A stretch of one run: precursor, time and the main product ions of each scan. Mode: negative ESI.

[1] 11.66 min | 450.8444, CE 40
78.958, 22.0
118.965, 4.3
146.960, 26.5
152.995, 8.0
174.955, 34.1
196.037, 6.0
253.186, 3.8
253.217, 100.0
254.221, 8.4
281.249, 6.5
282.252, 24.0
304.914, 25.1

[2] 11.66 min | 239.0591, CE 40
74.990, 8.8
91.021, 10.4
102.133, 3.5
102.956, 34.2
202.881, 3.5
223.028, 100.0
224.855, 4.7

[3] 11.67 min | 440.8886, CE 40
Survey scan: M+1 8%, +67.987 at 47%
118.965, 7.1
146.960, 64.1
174.955, 100.0
304.914, 95.4

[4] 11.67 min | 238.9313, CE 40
74.990, 9.4
91.021, 4.8
102.955, 27.7
119.078, 3.5
137.153, 4.2
166.950, 3.7
218.053, 13.7
218.080, 32.1
223.028, 100.0

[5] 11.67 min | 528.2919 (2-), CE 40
77.530, 4.2
78.958, 19.2
94.795, 4.4
99.405, 4.0
108.549, 4.7
123.956, 3.9
128.307, 4.0
133.887, 4.4
146.959, 10.1
152.995, 31.6
174.955, 17.8
218.048, 6.0
218.088, 16.5
218.126, 4.9
224.837, 5.2
224.859, 6.3
237.449, 4.6
267.233, 100.0
268.236, 11.7
303.438, 6.2
330.838, 15.2
333.858, 5.6
361.849, 6.6
391.860, 8.2
460.797, 14.4
528.289, 24.9
789.351, 9.0

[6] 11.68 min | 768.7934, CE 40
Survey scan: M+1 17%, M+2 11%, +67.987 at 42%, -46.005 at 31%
118.965, 3.8
146.960, 47.1
174.955, 100.0
221.070, 10.1
304.914, 48.2
400.031, 3.0
434.871, 23.7
564.831, 34.3

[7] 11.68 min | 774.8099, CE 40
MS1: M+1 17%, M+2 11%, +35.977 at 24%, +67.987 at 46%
87.077, 3.6
146.960, 48.0
174.955, 100.0
221.201, 15.4
266.989, 3.2
304.914, 52.6
347.148, 3.9
359.750, 4.3
434.871, 44.5
502.859, 20.6
662.198, 3.9
739.079, 4.2

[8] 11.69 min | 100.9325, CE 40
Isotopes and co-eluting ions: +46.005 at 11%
83.929, 0.8
86.000, 2.9
100.932, 100.0

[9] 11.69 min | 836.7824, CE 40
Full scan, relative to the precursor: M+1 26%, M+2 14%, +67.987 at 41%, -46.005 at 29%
75.092, 3.9
118.965, 5.4
146.960, 50.5
174.955, 100.0
288.322, 4.9
304.913, 70.4
434.871, 18.4
564.832, 37.0
694.286, 5.7

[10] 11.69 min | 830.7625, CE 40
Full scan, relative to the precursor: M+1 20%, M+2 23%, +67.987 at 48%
61.046, 5.3
78.957, 6.6
146.960, 48.0
174.955, 100.0
187.039, 6.5
252.241, 5.4
304.913, 57.2
406.759, 6.0
425.041, 5.2
434.871, 20.5
564.831, 15.2
694.324, 6.8
694.789, 17.9

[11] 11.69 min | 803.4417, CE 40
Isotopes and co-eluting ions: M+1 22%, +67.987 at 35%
78.958, 61.0
110.984, 25.9
118.965, 13.8
136.901, 11.8
146.960, 45.8
164.925, 20.7
167.011, 34.1
174.955, 54.4
194.938, 14.9
218.074, 13.3
239.303, 11.6
255.233, 27.8
267.233, 100.0
304.915, 36.6
375.162, 20.8
397.193, 13.6
507.206, 23.4
514.681, 14.8
615.705, 17.1
803.436, 84.7

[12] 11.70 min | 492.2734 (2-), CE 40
68.625, 4.1
78.958, 24.5
98.373, 3.7
99.099, 3.8
104.768, 3.4
121.767, 3.6
130.781, 3.3
136.931, 5.5
146.960, 8.7
152.995, 40.0
158.978, 7.8
164.926, 32.1
174.956, 20.1
218.098, 43.4
227.201, 62.4
253.216, 4.0
267.233, 100.0
268.233, 6.5
288.937, 15.0
294.885, 17.4
295.263, 24.8
368.334, 3.8
424.249, 8.0
424.845, 10.7
489.462, 4.2
492.270, 61.7
674.967, 5.5
792.399, 5.8
971.340, 5.4

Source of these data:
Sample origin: Edwardsiella tarda
MS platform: Agilent 6470A
Treatment: exogenous L-arginine
Time: 5 h
Material: Bacterial cells
Strain: ATCC 15947
Medium: M9 minimal medium
Sample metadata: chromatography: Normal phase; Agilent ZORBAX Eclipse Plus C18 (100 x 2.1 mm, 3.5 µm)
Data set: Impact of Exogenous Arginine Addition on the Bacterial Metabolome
